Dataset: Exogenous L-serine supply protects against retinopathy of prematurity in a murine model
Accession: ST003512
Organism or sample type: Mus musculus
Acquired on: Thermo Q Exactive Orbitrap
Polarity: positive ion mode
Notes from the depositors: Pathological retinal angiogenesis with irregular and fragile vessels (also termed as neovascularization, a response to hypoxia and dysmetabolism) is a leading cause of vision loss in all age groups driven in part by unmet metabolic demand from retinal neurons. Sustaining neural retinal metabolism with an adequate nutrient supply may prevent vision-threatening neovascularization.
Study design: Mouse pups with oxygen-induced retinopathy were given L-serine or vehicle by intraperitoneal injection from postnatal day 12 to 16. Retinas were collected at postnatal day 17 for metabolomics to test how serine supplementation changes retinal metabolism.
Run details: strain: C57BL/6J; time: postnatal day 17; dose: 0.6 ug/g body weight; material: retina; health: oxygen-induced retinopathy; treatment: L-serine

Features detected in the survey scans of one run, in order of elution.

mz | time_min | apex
313.0508 | 7.59 | 4.3e4
292.0661 | 7.59 | 3.5e4
434.1662 | 7.59 | 3.2e4
297.1434 | 7.61 | 8.5e4
160.1327 | 7.61 | 8.1e4
190.0814 | 7.61 | 4.2e4
233.1123 | 7.61 | 3.1e4
112.0724 | 7.61 | 2.5e4
190.1066 | 7.63 | 2.1e5
390.1608 | 7.63 | 2.1e5
496.1772 | 7.63 | 1.9e5
567.1356 | 7.63 | 2.5e4
206.0240 | 7.63 | 2.5e4
156.0762 | 7.63 | 2.2e4
127.0725 | 7.65 | 5.5e4
382.1456 | 7.65 | 3.7e4
601.0873 | 7.65 | 2.7e4
78.3582 | 7.67 | 3.2e4
269.0086 | 7.70 | 6.5e4
69.8941 | 7.70 | 2.1e4
269.1665 | 7.72 | 9.1e4
155.1537 | 7.72 | 8.3e4
187.0899 | 7.72 | 3.8e4
88.4590 | 7.72 | 3.1e4
537.3935 | 7.72 | 2.8e4
143.0811 | 7.72 | 2.6e4
136.0217 | 7.72 | 2.4e4
102.0664 | 7.74 | 6.2e4
357.1868 | 7.74 | 3.3e4
599.0892 | 7.76 | 6.4e4
138.0776 | 7.76 | 5.4e4
137.0204 | 7.76 | 4.2e4
88.4594 | 7.76 | 2.9e4
100.6476 | 7.76 | 2.6e4
353.8417 | 7.76 | 2.4e4
209.0914 | 7.76 | 2.3e4
69.8946 | 7.76 | 2.3e4
94.0403 | 7.78 | 1.7e5
206.0660 | 7.78 | 3.2e4
78.3581 | 7.78 | 3.2e4
457.2029 | 7.78 | 2.8e4
574.8003 | 7.78 | 2.4e4
123.0665 | 7.78 | 2.3e4
279.5777 | 7.78 | 2.2e4
270.0843 | 7.80 | 1.6e5
314.1446 | 7.80 | 1.5e5
372.1504 | 7.80 | 6.0e4
84.6826 | 7.80 | 3.9e4
391.1640 | 7.80 | 3.2e4
271.1390 | 7.80 | 3.2e4
133.9978 | 7.80 | 2.7e4
303.2153 | 7.80 | 2.4e4
174.1482 | 7.82 | 1.6e5
120.0192 | 7.82 | 8.6e4
263.1092 | 7.82 | 6.4e4
401.1289 | 7.82 | 5.7e4
84.6828 | 7.82 | 4.1e4
115.0754 | 7.82 | 3.5e4
88.4601 | 7.82 | 3.0e4
100.6467 | 7.82 | 2.8e4
221.8593 | 7.82 | 2.5e4
136.6054 | 7.82 | 2.4e4
629.0472 | 7.82 | 2.3e4
136.0372 | 7.84 | 5.5e4
136.6003 | 7.84 | 5.0e4
137.4925 | 7.84 | 4.4e4
69.8935 | 7.84 | 3.2e4
78.3588 | 7.84 | 2.9e4
157.2615 | 7.84 | 2.8e4
462.1582 | 7.84 | 2.7e4
137.4868 | 7.84 | 2.3e4
115.5396 | 7.84 | 2.2e4
372.0351 | 7.86 | 4.9e4
84.6837 | 7.86 | 3.7e4
103.9555 | 7.88 | 1.1e5
78.3590 | 7.88 | 2.6e4
96.0447 | 7.88 | 2.2e4
241.1273 | 7.91 | 2.9e4
136.9323 | 7.91 | 2.7e4
129.0657 | 7.93 | 6.7e4
83.0608 | 7.93 | 6.5e4
400.1816 | 7.93 | 5.5e4
152.0561 | 7.93 | 5.0e4
479.1485 | 7.93 | 4.7e4
206.1015 | 7.93 | 4.3e4
256.0476 | 7.93 | 2.3e4
380.1301 | 7.95 | 2.3e4
285.2969 | 7.95 | 2.2e4
219.0968 | 7.95 | 2.1e4
132.1291 | 7.98 | 1.6e5
145.0130 | 8.00 | 4.4e4
192.0494 | 8.00 | 4.1e4
309.0409 | 8.02 | 1.4e5
148.0600 | 8.02 | 1.1e5
194.0474 | 8.02 | 9.6e4
106.0500 | 8.02 | 6.1e4
128.0704 | 8.02 | 5.6e4
153.0402 | 8.02 | 3.9e4
313.0507 | 8.02 | 3.6e4
138.1153 | 8.04 | 1.6e5
